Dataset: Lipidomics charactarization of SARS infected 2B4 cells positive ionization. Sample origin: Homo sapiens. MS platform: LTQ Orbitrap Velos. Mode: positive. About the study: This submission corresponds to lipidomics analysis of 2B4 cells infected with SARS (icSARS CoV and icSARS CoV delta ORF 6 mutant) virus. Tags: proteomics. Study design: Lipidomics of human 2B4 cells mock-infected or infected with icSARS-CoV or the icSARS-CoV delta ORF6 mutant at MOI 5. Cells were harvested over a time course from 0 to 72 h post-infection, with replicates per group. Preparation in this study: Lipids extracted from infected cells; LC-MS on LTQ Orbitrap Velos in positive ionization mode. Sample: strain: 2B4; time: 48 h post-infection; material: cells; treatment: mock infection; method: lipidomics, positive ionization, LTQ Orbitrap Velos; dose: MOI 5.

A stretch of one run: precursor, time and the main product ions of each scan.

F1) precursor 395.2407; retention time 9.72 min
{"productMz": [221.060, 277.136, 339.158, 377.185, 201.020, 347.176, 295.127, 203.123, 101.020, 85.023, 175.047, 228.045, 378.158, 239.080, 227.074, 261.087, 349.111, 321.130],
 "I": [1000, 359, 350, 205, 143, 88, 67, 53, 39, 37, 34, 31, 30, 30, 29, 29, 24, 22]}

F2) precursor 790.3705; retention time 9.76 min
{"productMz": [605.592, 739.369, 755.364, 773.352, 772.249],
 "I": [1000, 785, 246, 159, 27]}

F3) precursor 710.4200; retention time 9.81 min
{"productMz": [201.111, 183.101, 273.168, 274.172, 202.114, 256.161, 255.158, 275.173, 129.054, 184.104, 111.044, 203.116, 257.164, 402.222, 403.220, 147.065, 185.105, 663.161, 130.057, 339.171, 145.826, 541.205],
 "I": [1000, 657, 628, 588, 491, 321, 315, 312, 308, 301, 223, 222, 144, 125, 94, 84, 79, 65, 64, 55, 55, 55]}

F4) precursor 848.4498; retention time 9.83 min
{"productMz": [831.353, 759.342, 715.376, 741.357, 643.349, 813.293, 687.232, 832.098, 663.514, 669.300, 747.522, 829.911, 541.344],
 "I": [1000, 483, 405, 272, 134, 68, 41, 40, 30, 29, 24, 23, 21]}

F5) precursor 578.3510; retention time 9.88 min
{"productMz": [491.237, 561.308, 265.177, 560.344, 543.240, 401.207, 419.200, 239.166, 266.256, 321.246, 566.975, 247.152, 357.142, 569.918, 313.146, 532.192, 237.222, 503.561, 569.250, 240.156, 471.299, 525.388],
 "I": [1000, 597, 312, 308, 253, 215, 171, 170, 106, 81, 78, 70, 63, 49, 48, 48, 47, 43, 43, 40, 39, 35]}

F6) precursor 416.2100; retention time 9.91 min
{"productMz": [119.048, 120.057, 296.073, 295.080, 126.996, 278.067, 132.989, 277.079, 398.207, 91.043, 280.104, 127.991, 248.062, 133.994, 279.076],
 "I": [1000, 575, 238, 166, 91, 65, 57, 50, 36, 35, 33, 28, 26, 25, 23]}

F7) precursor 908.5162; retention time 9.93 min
{"productMz": [891.495, 801.435, 729.334, 819.414, 747.368, 873.511, 648.492, 601.370, 890.391, 401.193, 529.251, 619.341, 282.950, 419.188],
 "I": [1000, 678, 439, 438, 240, 154, 131, 81, 67, 57, 41, 28, 23, 22]}

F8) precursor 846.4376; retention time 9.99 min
{"productMz": [415.188, 432.264, 661.691, 828.389, 846.437, 811.527, 829.306, 397.226, 698.243, 793.333, 483.286, 460.275, 469.893, 544.343, 580.383, 724.594, 613.335, 705.736, 601.422, 819.340, 258.887, 785.674],
 "I": [1000, 678, 308, 103, 99, 85, 82, 62, 52, 52, 47, 44, 43, 42, 40, 39, 36, 35, 35, 34, 32, 32]}

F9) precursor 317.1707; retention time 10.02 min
{"productMz": [299.138, 271.134, 279.133, 261.057, 289.225, 281.155, 253.232, 300.111, 257.155, 273.106, 243.126, 275.130, 231.069, 239.194, 219.120, 241.161, 247.170, 197.131],
 "I": [1000, 426, 153, 97, 79, 51, 47, 40, 40, 40, 35, 34, 28, 25, 24, 22, 22, 22]}

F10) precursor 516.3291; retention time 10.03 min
{"productMz": [499.239, 498.221, 481.239, 229.031, 460.248, 415.239, 470.242, 507.238, 508.024, 382.147, 440.229, 442.194, 441.226, 497.428, 399.214, 375.281, 453.180, 456.277, 488.294, 486.267, 480.372, 366.143],
 "I": [1000, 462, 230, 211, 116, 111, 102, 76, 63, 62, 58, 45, 39, 38, 35, 35, 34, 33, 33, 31, 31, 30]}

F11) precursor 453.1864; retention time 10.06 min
{"productMz": [435.350, 210.114, 227.166, 244.128, 436.330, 226.129, 417.333, 418.307, 208.193, 209.217],
 "I": [1000, 511, 328, 249, 232, 187, 95, 38, 35, 24]}

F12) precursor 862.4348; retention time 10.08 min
{"productMz": [827.229, 844.474, 845.320, 677.588, 651.623, 818.393, 757.705, 819.469, 602.550, 820.231, 773.167, 759.392, 768.391, 830.375, 827.909, 547.404, 809.493, 581.976, 747.365, 592.641, 695.461, 447.204],
 "I": [1000, 905, 759, 677, 296, 268, 215, 176, 175, 173, 170, 156, 154, 136, 134, 131, 125, 118, 116, 108, 103, 99]}

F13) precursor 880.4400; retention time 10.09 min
{"productMz": [665.342, 845.441, 863.475, 450.254, 862.493, 834.471, 824.479, 793.588, 827.541, 722.463, 497.309, 537.327, 503.672, 864.226, 664.492, 844.512, 820.589, 397.340, 751.505, 782.521, 778.435, 611.271],
 "I": [1000, 513, 457, 368, 290, 87, 69, 60, 55, 54, 51, 50, 47, 45, 45, 44, 43, 39, 36, 35, 34, 34]}

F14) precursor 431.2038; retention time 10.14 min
{"productMz": [135.080, 119.085, 133.064],
 "I": [1000, 358, 103]}

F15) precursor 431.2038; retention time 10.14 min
{"productMz": [134.975, 297.076, 119.015, 413.155, 279.042, 281.131, 280.161, 295.083, 311.115],
 "I": [1000, 520, 308, 180, 81, 39, 30, 24, 23]}

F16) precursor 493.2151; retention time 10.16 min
{"productMz": [476.165, 266.122, 250.118, 475.285, 476.786, 325.163, 458.236, 395.220, 209.096],
 "I": [1000, 340, 274, 86, 32, 27, 26, 25, 20]}

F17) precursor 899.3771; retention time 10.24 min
{"productMz": [899.376, 881.432, 882.527, 453.252, 813.266, 855.380, 639.491, 619.313, 864.635, 853.297, 863.508, 869.208, 839.339, 429.128, 764.731, 836.345, 801.514, 749.152, 469.254, 665.135, 601.331, 621.428],
 "I": [1000, 445, 287, 195, 162, 141, 134, 101, 83, 66, 58, 53, 51, 50, 47, 43, 43, 43, 43, 39, 38, 37]}

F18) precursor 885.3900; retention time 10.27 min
{"productMz": [454.147, 453.155, 455.142, 625.528, 282.948, 825.537, 868.441, 603.516, 867.371, 624.621, 734.372, 850.531, 643.607, 841.401],
 "I": [1000, 682, 631, 447, 243, 226, 152, 134, 122, 27, 26, 25, 23, 20]}

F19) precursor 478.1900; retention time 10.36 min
{"productMz": [432.214, 119.034, 460.114, 461.201, 120.020, 415.185, 469.907, 251.103, 253.110, 358.122, 252.087, 280.118, 269.143, 281.056, 121.014, 430.241, 357.112, 443.274, 279.111, 328.135, 133.101, 267.158],
 "I": [1000, 783, 529, 509, 378, 362, 261, 201, 184, 164, 137, 101, 94, 92, 92, 92, 84, 82, 81, 79, 69, 67]}

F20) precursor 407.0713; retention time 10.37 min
{"productMz": [337.232, 293.207, 233.149, 291.191, 407.071, 193.049, 247.165, 325.031, 315.227, 242.954, 333.203, 197.115, 371.193, 361.268, 279.191, 263.160, 350.100, 222.134, 188.001, 336.255, 324.202, 163.111],
 "I": [1000, 656, 615, 312, 281, 242, 120, 96, 91, 75, 62, 58, 52, 50, 48, 46, 44, 43, 38, 38, 37, 34]}

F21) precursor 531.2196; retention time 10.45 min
{"productMz": [513.238, 514.187, 501.251, 522.533, 471.206, 512.365, 437.175, 495.230, 485.175, 496.246, 270.206, 425.237, 515.022, 475.293, 503.241, 395.109, 519.537, 443.277, 500.270, 358.323, 460.320, 397.236],
 "I": [1000, 225, 210, 113, 92, 75, 53, 51, 49, 48, 47, 39, 38, 33, 30, 27, 26, 25, 23, 22, 22, 22]}

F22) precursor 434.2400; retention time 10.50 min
{"productMz": [417.184, 323.068, 416.261, 399.171, 319.226, 390.214, 367.245, 345.056, 359.155, 425.852],
 "I": [1000, 211, 154, 42, 39, 33, 30, 24, 23, 22]}

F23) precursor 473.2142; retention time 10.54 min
{"productMz": [387.054, 455.208, 119.019, 386.074, 401.173, 473.217, 427.244, 456.194, 385.085, 405.093, 192.989, 273.119, 437.292, 429.296, 201.060, 193.974, 417.154, 195.005, 255.082, 199.113, 416.231, 323.165],
 "I": [1000, 847, 352, 301, 263, 244, 181, 181, 141, 130, 95, 85, 82, 79, 79, 68, 66, 56, 55, 54, 51, 49]}

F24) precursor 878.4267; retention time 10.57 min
{"productMz": [577.604, 861.526, 843.439, 860.621, 302.169, 787.208, 825.619, 693.698, 859.904, 563.431, 832.487, 646.356, 791.464, 779.249, 834.491, 204.162, 295.248, 453.295, 506.456, 496.204, 771.525, 789.551],
 "I": [1000, 213, 211, 156, 102, 85, 76, 69, 65, 53, 50, 46, 45, 45, 42, 39, 37, 34, 33, 32, 32, 32]}

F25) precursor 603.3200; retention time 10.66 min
{"productMz": [531.243, 403.181, 585.308, 402.189, 530.262, 201.036, 401.179, 513.210, 202.042, 331.108, 330.114, 329.096, 529.223, 203.048, 385.183, 567.271, 384.169, 512.257, 421.200],
 "I": [1000, 365, 334, 215, 211, 128, 121, 103, 86, 72, 69, 55, 50, 48, 40, 32, 28, 23, 22]}

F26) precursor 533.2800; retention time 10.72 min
{"productMz": [412.157, 515.273, 516.267, 413.175, 236.093, 308.074, 398.173, 235.085, 119.030, 307.077, 399.176, 132.977, 309.067, 237.082, 244.040, 411.142, 120.009, 243.047, 134.006, 397.136, 279.061, 280.132],
 "I": [1000, 911, 826, 738, 687, 684, 523, 509, 473, 441, 395, 382, 351, 273, 271, 261, 255, 229, 208, 178, 154, 144]}

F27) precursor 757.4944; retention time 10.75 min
{"productMz": [437.251, 343.130, 739.424, 740.434, 722.414, 603.539, 701.113, 623.342, 562.383, 281.141, 438.216, 339.165, 184.086, 683.330, 711.426, 342.279, 721.745, 748.863, 502.944, 621.989, 667.303, 498.799],
 "I": [1000, 620, 447, 355, 143, 94, 83, 66, 65, 59, 54, 49, 49, 48, 48, 46, 44, 43, 41, 38, 38, 33]}

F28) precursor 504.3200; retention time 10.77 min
{"productMz": [487.283, 469.250, 486.295, 415.218, 458.248, 363.232, 416.139, 453.381, 459.266, 430.293, 495.248, 448.252, 460.297, 417.256, 227.106, 431.238, 281.149, 468.276, 419.371],
 "I": [1000, 364, 291, 183, 70, 64, 51, 43, 40, 39, 35, 31, 30, 28, 27, 27, 25, 23, 22]}

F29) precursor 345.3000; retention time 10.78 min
{"productMz": [242.186, 241.210, 240.204, 271.127, 242.850, 327.179],
 "I": [1000, 568, 356, 227, 81, 65]}

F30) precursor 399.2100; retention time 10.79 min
{"productMz": [119.085, 120.088, 285.139, 213.053, 121.092, 329.166, 363.212, 133.063, 361.232, 353.201, 135.080, 284.145, 200.113],
 "I": [1000, 605, 271, 236, 146, 56, 44, 38, 29, 24, 24, 22, 21]}

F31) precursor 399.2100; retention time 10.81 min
{"productMz": [119.020, 120.034, 381.170, 121.028, 285.082, 299.118, 265.081, 264.083, 363.169, 329.131, 353.155, 263.089, 279.102, 249.100, 361.228, 199.058, 355.224, 382.178, 278.145, 133.050, 293.204, 91.122],
 "I": [1000, 688, 211, 178, 160, 152, 126, 111, 110, 103, 57, 50, 49, 41, 41, 36, 32, 31, 29, 26, 23, 21]}

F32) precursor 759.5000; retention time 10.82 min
{"productMz": [742.988, 605.550, 741.318, 623.288, 183.992, 345.118, 724.400, 686.376, 715.375, 668.325, 344.203, 281.029, 437.247, 729.464, 744.137, 625.185, 504.145, 747.873, 713.180, 618.354, 438.334, 503.240],
 "I": [1000, 318, 182, 148, 144, 140, 95, 45, 41, 40, 38, 33, 31, 30, 29, 26, 25, 24, 23, 23, 23, 22]}

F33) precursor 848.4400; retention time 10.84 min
{"productMz": [416.243, 433.238, 432.210, 434.389, 417.295, 415.275, 663.390, 747.593, 812.937, 382.966, 584.257, 649.612, 715.126, 733.378, 752.313, 247.008, 792.406, 564.178, 443.241, 741.523, 674.519, 698.277],
 "I": [1000, 616, 387, 305, 260, 257, 169, 156, 111, 78, 69, 62, 59, 58, 57, 45, 41, 41, 39, 38, 37, 37]}

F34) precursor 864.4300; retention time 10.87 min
{"productMz": [847.565, 653.626, 846.555, 829.419, 679.668, 759.485, 450.350, 848.254, 301.314, 775.522, 804.425, 820.885, 818.548, 309.084, 529.453, 679.001, 257.258, 601.486, 415.244, 773.341, 522.583, 763.472],
 "I": [1000, 297, 230, 219, 193, 68, 50, 40, 28, 27, 27, 27, 26, 25, 25, 23, 23, 22, 22, 22, 22, 21]}

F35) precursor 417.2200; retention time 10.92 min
{"productMz": [119.038, 120.034, 297.076, 121.008, 296.082, 279.055, 126.972, 295.088, 278.078, 133.003, 127.990, 91.050, 133.991, 399.191, 281.103, 280.095, 128.969, 277.066, 249.071, 248.071],
 "I": [1000, 685, 269, 191, 165, 76, 75, 52, 48, 46, 41, 40, 39, 34, 32, 26, 24, 23, 21, 21]}

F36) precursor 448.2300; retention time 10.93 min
{"productMz": [431.213, 392.095, 430.489, 391.107, 413.252, 432.203],
 "I": [1000, 156, 116, 36, 29, 24]}

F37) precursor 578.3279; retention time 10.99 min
{"productMz": [543.248, 561.289, 393.174, 209.042, 544.019],
 "I": [1000, 176, 88, 48, 35]}

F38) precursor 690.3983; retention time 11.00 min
{"productMz": [601.287, 673.391, 583.310, 655.367, 672.422, 401.177, 529.246, 473.252, 690.401],
 "I": [1000, 879, 601, 99, 88, 85, 70, 56, 46]}

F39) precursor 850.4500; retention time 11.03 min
{"productMz": [651.534, 833.471, 665.565, 832.586, 815.485, 748.532, 749.622, 752.607, 763.442, 650.636, 831.842, 797.562, 806.576, 801.355],
 "I": [1000, 129, 122, 98, 86, 58, 42, 31, 30, 28, 28, 27, 24, 24]}

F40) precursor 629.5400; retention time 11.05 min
{"productMz": [341.267, 342.275, 345.247, 343.261, 586.777, 271.179, 289.205, 612.270, 611.255, 267.191, 609.454, 555.435, 203.124, 269.179, 270.173, 327.206, 201.109, 163.078, 175.063, 189.087, 594.373, 573.495],
 "I": [1000, 693, 307, 272, 148, 90, 82, 75, 75, 60, 48, 47, 43, 39, 38, 36, 35, 33, 31, 28, 28, 27]}

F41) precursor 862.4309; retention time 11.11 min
{"productMz": [677.520, 827.492, 844.576, 651.695, 655.740, 649.413, 719.601, 785.654, 611.192, 740.459, 638.325, 845.556, 826.879, 803.246, 547.444, 654.686, 738.359, 635.574, 538.494, 788.506, 683.332, 448.213],
 "I": [1000, 619, 467, 447, 299, 280, 276, 245, 234, 228, 222, 221, 220, 213, 203, 201, 192, 183, 183, 175, 168, 167]}

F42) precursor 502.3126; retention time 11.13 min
{"productMz": [485.281, 484.236, 429.206, 415.306, 361.385, 467.228, 373.087, 428.225, 486.195, 411.263, 323.168, 413.242, 119.061, 456.267, 493.901, 443.388, 472.308, 442.332, 372.169, 491.034, 334.198],
 "I": [1000, 218, 152, 95, 81, 74, 72, 50, 37, 33, 32, 31, 28, 28, 26, 26, 26, 23, 22, 21, 21]}

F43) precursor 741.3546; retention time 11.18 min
{"productMz": [651.273, 669.273, 541.263, 723.350, 697.369, 451.170, 401.184, 607.298, 201.057, 705.338, 523.234, 323.096, 706.262, 724.406, 329.116, 341.107, 469.182, 651.890, 419.185, 732.970, 535.229, 595.386],
 "I": [1000, 524, 287, 278, 245, 126, 113, 79, 68, 66, 66, 56, 56, 49, 42, 41, 40, 39, 34, 33, 29, 28]}

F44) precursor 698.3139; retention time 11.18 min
{"productMz": [323.137, 132.044, 150.054, 341.148, 269.091, 287.101, 106.065, 413.206, 249.065, 297.159, 243.111, 225.101, 192.101, 305.112, 227.200, 395.199, 472.187, 356.140, 223.086, 398.219, 367.921, 367.367],
 "I": [1000, 875, 838, 662, 504, 227, 165, 160, 149, 136, 123, 78, 72, 63, 58, 49, 41, 36, 27, 27, 25, 25]}

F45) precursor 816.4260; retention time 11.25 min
{"productMz": [631.591, 799.444, 605.508, 798.578, 630.620, 781.435, 629.567, 617.633],
 "I": [1000, 438, 144, 97, 87, 58, 51, 26]}

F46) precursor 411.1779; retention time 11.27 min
{"productMz": [132.990, 261.082, 393.228, 243.067, 277.089, 119.062, 215.055, 111.005, 392.333, 365.220, 375.239, 394.262, 201.055, 105.034, 355.224, 283.109, 383.283, 351.195, 381.195, 402.330, 376.264, 197.037],
 "I": [1000, 536, 464, 366, 240, 144, 110, 101, 89, 80, 67, 61, 32, 32, 31, 30, 28, 28, 26, 24, 23, 22]}

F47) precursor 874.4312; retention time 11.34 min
{"productMz": [856.745, 857.473, 689.525, 865.680, 559.145, 839.445, 227.201, 843.680, 614.616, 821.473, 674.468, 802.580, 228.116, 474.353, 795.248, 768.690, 741.398, 415.219, 838.512, 773.574, 812.563, 813.240],
 "I": [1000, 818, 437, 371, 327, 252, 228, 194, 149, 141, 123, 118, 103, 99, 96, 87, 81, 78, 78, 72, 69, 68]}

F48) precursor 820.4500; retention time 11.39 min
{"productMz": [803.419, 802.502, 731.393, 730.399, 804.175, 603.349, 785.465, 402.216, 602.349],
 "I": [1000, 762, 108, 61, 41, 27, 25, 24, 23]}

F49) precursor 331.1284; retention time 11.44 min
{"productMz": [275.049, 313.167, 174.946, 231.051, 285.161, 312.213, 303.186, 83.044, 226.981, 249.152, 295.154, 181.068, 271.162, 314.146, 101.056, 287.207, 253.009, 257.113, 221.139, 302.191, 203.087, 274.198],
 "I": [1000, 516, 490, 322, 115, 94, 90, 75, 66, 62, 61, 59, 48, 43, 40, 40, 34, 33, 32, 31, 30, 28]}

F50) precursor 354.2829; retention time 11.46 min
{"productMz": [103.038, 175.049, 337.136, 266.954],
 "I": [1000, 770, 492, 53]}

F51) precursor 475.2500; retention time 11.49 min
{"productMz": [133.064, 119.085, 363.169, 134.067, 307.107, 135.080, 151.075, 419.231, 120.088, 91.057, 263.159, 150.066, 251.044, 457.229, 193.086, 152.078, 401.186, 233.149, 97.028, 148.051, 191.106, 194.087],
 "I": [1000, 833, 544, 536, 315, 157, 150, 121, 114, 105, 77, 77, 67, 66, 64, 60, 54, 52, 50, 47, 47, 45]}

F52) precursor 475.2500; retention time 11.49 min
{"productMz": [419.216, 458.233, 457.217, 416.202, 363.158, 133.004, 133.966, 440.289, 325.154, 412.169, 415.210, 194.023, 429.194],
 "I": [1000, 581, 146, 116, 108, 77, 39, 39, 34, 25, 22, 21, 20]}

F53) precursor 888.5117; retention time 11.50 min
{"productMz": [283.018, 284.021, 606.550, 252.292, 479.093, 436.886, 465.291, 246.272, 392.911, 415.428, 203.050, 589.736, 134.140, 222.894, 485.480, 157.184, 128.987],
 "I": [1000, 167, 122, 56, 53, 51, 50, 49, 48, 48, 47, 46, 45, 45, 44, 40, 40]}

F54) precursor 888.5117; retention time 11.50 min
{"productMz": [628.541, 282.955, 606.562, 870.457, 627.596, 283.944, 853.429, 703.615, 871.346, 605.586, 265.013, 646.575, 835.496, 797.287, 801.567, 443.229, 844.405, 645.595, 343.303, 643.386, 227.145, 825.457],
 "I": [1000, 779, 411, 209, 165, 154, 145, 111, 105, 93, 44, 39, 30, 28, 27, 27, 24, 22, 22, 21, 21, 21]}

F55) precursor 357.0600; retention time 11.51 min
{"productMz": [287.005, 357.065, 285.008, 91.057, 286.008, 103.075, 270.974, 268.994, 104.078, 93.054, 105.079, 326.957, 103.976, 125.053],
 "I": [1000, 579, 281, 180, 157, 93, 72, 65, 58, 35, 29, 26, 22, 20]}

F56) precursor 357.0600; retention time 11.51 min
{"productMz": [339.168, 268.944, 103.044, 340.172, 176.083, 177.054, 104.072, 105.023, 175.030, 321.198, 267.945, 267.033, 213.059, 311.093, 357.057, 301.103, 286.970, 297.120, 341.066, 195.028, 178.067, 283.045],
 "I": [1000, 746, 464, 279, 278, 233, 213, 208, 190, 169, 141, 138, 120, 110, 108, 100, 86, 85, 81, 80, 79, 55]}

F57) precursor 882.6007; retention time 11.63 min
{"productMz": [864.390, 795.542, 865.313, 847.409, 622.585, 697.640, 796.585, 791.420, 683.796, 811.524, 826.476, 829.376, 623.547, 781.488, 837.292, 724.826, 822.493, 836.539, 809.443, 819.558, 823.411, 621.567],
 "I": [1000, 941, 878, 555, 290, 213, 151, 135, 126, 122, 122, 115, 112, 109, 108, 100, 100, 98, 94, 91, 88, 85]}

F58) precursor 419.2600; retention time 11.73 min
{"productMz": [191.106, 192.109, 209.116, 210.120, 135.080, 383.193, 136.083, 174.099, 173.096, 252.167, 202.114, 162.098, 201.111, 251.163, 307.108, 120.088, 159.066, 119.085, 363.170, 161.097, 347.212, 226.129],
 "I": [1000, 919, 666, 650, 405, 235, 223, 87, 86, 74, 65, 64, 62, 48, 48, 45, 42, 37, 33, 33, 25, 24]}

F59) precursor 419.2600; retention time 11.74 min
{"productMz": [252.127, 251.113, 384.195, 210.048, 209.051, 342.130, 402.216, 192.060, 191.038, 363.124, 401.163, 383.176, 341.134, 360.143],
 "I": [1000, 644, 311, 302, 299, 294, 255, 183, 179, 112, 59, 50, 49, 32]}

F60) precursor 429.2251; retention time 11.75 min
{"productMz": [133.058, 119.046, 215.089, 411.188, 279.095, 309.088, 295.079, 355.178, 343.137, 283.154, 126.997, 341.024, 105.052, 147.040, 277.097, 393.185, 129.000, 179.075, 383.183, 291.117, 233.086, 318.917],
 "I": [1000, 856, 734, 673, 352, 195, 168, 106, 105, 76, 57, 54, 53, 49, 45, 40, 35, 35, 35, 34, 34, 31]}
